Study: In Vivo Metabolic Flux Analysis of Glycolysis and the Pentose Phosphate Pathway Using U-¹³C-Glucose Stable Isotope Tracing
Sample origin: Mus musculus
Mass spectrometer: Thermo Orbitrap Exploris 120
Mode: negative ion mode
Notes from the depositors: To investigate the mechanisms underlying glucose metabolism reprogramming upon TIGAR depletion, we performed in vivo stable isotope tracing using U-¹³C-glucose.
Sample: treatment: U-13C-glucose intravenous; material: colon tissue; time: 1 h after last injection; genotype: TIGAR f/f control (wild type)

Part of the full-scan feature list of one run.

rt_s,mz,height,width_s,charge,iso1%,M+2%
34,599.3203,1.0e6,39,-,-,-
34,504.2633,3.3e5,6,-,-,-
34,747.5170,1.7e5,4,-,-,-
34,208.9761,4.3e5,2,-,-,-
34,339.0543,2.8e5,3,-,-,-
34,523.2871,1.9e5,4,-,-,-
34,281.1394,1.7e5,2,-,-,-
34,560.2969,1.7e5,14,-,-,-
34,179.0561,2.4e5,4,-,-,-
35,201.0255,9.4e5,6,-,-,-
35,120.0316,2.2e5,56,-,-,-
36,188.9863,1.2e6,2,-,-,-
36,369.2282,6.2e5,9,-,-,-
36,621.3050,2.9e5,35,-,-,-
37,112.9856,6.5e5,5,-,-,-
37,473.2820,2.0e5,3,-,-,-
37,135.8948,1.7e5,9,-,-,-
37,134.8947,1.0e6,2,-,-,-
38,532.2986,1.7e5,12,-,-,-
38,696.3577,2.2e5,12,-,-,-
38,119.0170,1.8e5,43,-,-,-
38,116.9286,1.2e6,4,-,-,-
38,491.2392,2.1e5,13,-,-,-
39,154.9474,4.2e5,9,-,-,-
39,652.3233,2.6e5,9,-,-,-
40,585.3519,2.8e5,8,-,-,-
40,583.3363,1.7e5,6,-,-,-
40,558.3228,2.5e5,12,-,-,-
41,141.0170,4.3e5,18,-,-,-
41,221.1547,1.9e5,17,-,-,-
42,247.0282,3.3e5,3,-,-,-
42,241.0830,4.4e5,5,1,13,-
43,134.8947,7.1e5,3,-,-,-
43,239.0310,4.9e5,4,1,11,-
43,174.0230,4.8e5,4,-,-,-
44,172.9579,3.4e5,11,-,-,-
44,171.1027,2.6e5,14,-,-,-
45,137.0244,1.8e5,3,-,-,-
45,203.0020,1.7e5,2,-,-,-
46,172.9579,3.8e5,4,-,-,-
46,146.9660,2.9e5,6,-,-,-
46,200.0135,4.7e5,4,-,-,-
47,129.0557,4.3e5,5,-,-,-
47,201.0255,9.6e5,7,-,-,-
47,194.9058,2.5e5,7,-,-,-
48,112.0234,8.2e5,1,-,-,-
48,182.0459,2.7e5,4,-,-,-
49,606.3526,5.3e5,2,1,35,10
49,168.9894,5.2e5,5,-,-,-
49,253.0317,1.7e5,2,-,-,-
50,129.0558,4.7e5,4,1,10,-
50,311.2228,1.9e5,13,-,-,-
51,217.0176,4.7e5,3,1,11,-
51,73.0295,4.2e5,19,-,-,-
51,168.9893,4.8e5,1,-,-,-
51,228.1605,2.4e5,9,-,-,-
52,85.0043,4.7e5,25,-,-,-
52,168.9894,4.9e5,4,-,-,-
52,227.0674,2.1e5,4,-,-,-
52,117.9287,2.1e5,29,-,-,-
53,259.0459,4.0e5,5,1,16,-
54,116.9286,1.6e6,20,-,-,-
54,141.0170,4.6e5,8,-,-,-
54,172.9579,4.1e5,9,-,-,-
55,149.0608,3.3e5,4,1,12,-
55,405.2646,8.3e5,12,-,-,-
55,136.0040,1.9e5,4,-,-,-
55,223.0360,1.1e6,3,1,12,-
55,522.2838,4.8e5,32,-,-,-
56,546.2815,3.8e5,25,1,28,-
56,194.9058,4.2e5,8,-,-,-
56,112.0517,3.6e5,9,-,-,-
56,233.0125,1.6e5,2,-,-,-
56,146.9660,4.4e5,10,-,-,-
56,619.2888,4.0e5,37,-,-,-
56,406.2680,2.2e5,12,-,-,-
56,154.9474,6.0e5,17,-,-,-
56,168.9894,4.8e5,2,-,-,-
56,562.2553,2.9e5,24,-,-,-
57,526.3052,2.5e5,25,-,-,-
57,600.3235,2.5e5,38,1,25,-
58,85.0043,3.5e5,2,-,-,-
59,597.3046,3.1e5,39,1,35,-
59,257.0779,1.9e5,4,1,19,-
59,172.9579,4.0e5,7,-,-,-
59,80.9652,3.4e5,2,-,-,-
59,146.9660,4.7e5,3,-,-,-
60,201.0255,1.3e6,12,-,-,-
60,146.9660,4.6e5,3,-,-,-
60,119.9761,2.0e5,5,-,-,-
61,208.0649,1.6e5,4,-,-,-
61,196.9943,2.4e5,17,-,-,-
62,85.0043,5.5e5,4,-,-,-
62,203.0020,3.1e5,2,1,8,-
63,168.9893,4.2e5,1,-,-,-
63,233.0125,9.4e5,3,1,9,6
63,145.0870,3.0e5,5,-,-,-
64,369.2282,6.3e5,13,-,-,-
65,134.8946,4.5e5,1,-,-,-
65,139.0765,2.0e5,4,1,12,-
66,134.8947,5.9e5,2,-,-,-
66,468.3048,2.3e5,15,-,-,-
66,168.9894,5.0e5,4,-,-,-
66,175.0183,2.0e5,4,-,-,-
66,135.0506,8.5e5,4,1,4,-
66,141.0170,5.3e5,11,-,-,-
66,218.9968,2.0e5,2,-,-,-
67,329.0852,2.9e5,4,-,-,-
67,154.9474,3.2e5,1,-,-,-
67,78.9189,2.3e5,5,-,-,-
67,116.9286,1.6e6,14,-,-,-
67,541.1719,7.5e5,4,1,26,6
67,533.1863,4.8e5,4,1,24,8
67,571.2888,4.5e5,26,1,32,-
68,674.3770,1.6e6,4,1,39,11
68,366.0147,7.2e5,4,1,11,4
68,135.0442,2.7e5,4,-,-,-
68,540.1757,2.0e5,4,-,-,-
68,382.0302,1.6e5,4,-,-,-
68,85.0043,1.2e6,1,-,-,-
68,408.1011,2.0e5,4,-,-,-
68,450.2861,2.0e5,4,-,-,-
68,309.0953,1.7e5,2,-,-,-
68,489.2834,5.2e5,10,-,-,-
68,348.0800,4.6e5,4,1,14,14
68,383.0279,1.6e5,4,-,-,-
68,73.0295,3.4e5,4,-,-,-
68,572.2184,1.9e5,13,-,-,-
69,467.3014,7.8e5,14,-,-,-
69,134.8947,5.2e5,2,-,-,-
69,492.2579,2.2e5,10,-,-,-
69,168.9894,4.3e5,4,-,-,-
70,505.2572,3.8e5,9,-,-,-
70,549.2920,2.0e5,11,-,-,-
71,197.0229,2.0e5,2,-,-,-
71,146.9660,4.7e5,8,-,-,-
71,503.2682,4.3e5,12,-,-,-
71,85.0043,3.5e5,1,-,-,-
71,194.0129,9.6e5,3,-,-,-
72,82.9541,3.1e5,1,-,-,-
72,85.0043,5.7e5,2,-,-,-
72,197.0229,2.2e5,1,-,-,-
72,194.0129,1.1e6,2,-,-,-
72,82.9541,8.5e5,2,-,-,-
72,146.9660,5.4e5,2,-,-,-
72,154.9474,5.0e5,10,-,-,-
72,84.9512,3.1e5,2,-,-,-
72,73.0295,2.9e5,27,-,-,-
73,254.9485,1.9e5,29,-,-,-
74,217.0030,9.0e5,23,-,-,-
74,141.0170,5.3e5,8,-,-,-
74,194.9059,3.6e5,4,-,-,-
74,146.9660,5.6e5,1,-,-,-
74,236.9923,4.4e5,28,1,16,18
74,112.0517,3.2e5,2,-,-,-
75,85.0043,5.7e5,2,-,-,-
75,172.9579,3.5e5,9,-,-,-
75,111.0200,3.6e5,1,-,-,-
76,200.0564,1.6e6,1,-,-,-
76,168.9894,3.8e5,5,-,-,-
76,153.0305,2.5e5,1,-,-,-
76,117.9287,2.3e5,21,1,12,-
76,111.0200,1.1e6,1,-,-,-
76,110.0248,9.3e5,1,-,-,-
77,134.0473,3.2e5,11,-,-,-
77,423.0302,2.1e5,3,-,-,-
77,325.0653,6.4e5,3,1,13,-
77,407.0559,3.2e5,3,1,31,15
77,140.0353,2.8e5,3,1,14,-
77,328.0399,2.5e5,3,-,-,-
77,101.0608,2.0e5,20,-,-,-
77,547.0572,1.6e5,2,1,24,-
77,110.0248,1.2e6,2,1,8,7
77,153.0306,5.5e5,3,1,8,-
77,525.0876,3.4e5,2,1,25,-
77,126.9050,3.3e5,1,-,-,-
77,80.9168,2.7e5,5,-,-,-
77,78.9189,2.3e5,6,-,-,-
77,509.1137,1.8e5,2,1,27,-
77,341.0392,1.7e5,2,-,-,-
77,344.0137,1.6e5,3,-,-,-
78,111.0200,1.3e6,2,1,6,2
78,228.0514,1.2e6,4,1,15,-
78,325.0528,8.5e5,3,1,14,16
78,150.0230,6.2e5,1,1,5,-
78,487.1318,6.1e5,2,1,22,-
78,231.0614,2.9e5,3,-,-,-
78,158.9391,2.3e5,19,-,-,-
78,324.9864,2.0e5,5,-,-,-
78,82.0298,1.7e5,3,-,-,-
78,152.0353,5.5e5,3,1,8,8
78,112.9856,3.1e5,5,-,-,-
78,322.9884,1.9e5,4,-,-,-
78,244.0597,1.9e5,4,-,-,-
78,177.0339,1.8e5,3,-,-,-
78,246.0725,1.6e5,4,-,-,-
78,85.0043,9.7e5,2,-,-,-
78,401.0826,4.6e5,2,1,18,-
78,417.0567,3.8e5,2,1,26,-
78,92.0254,3.5e5,1,-,-,-
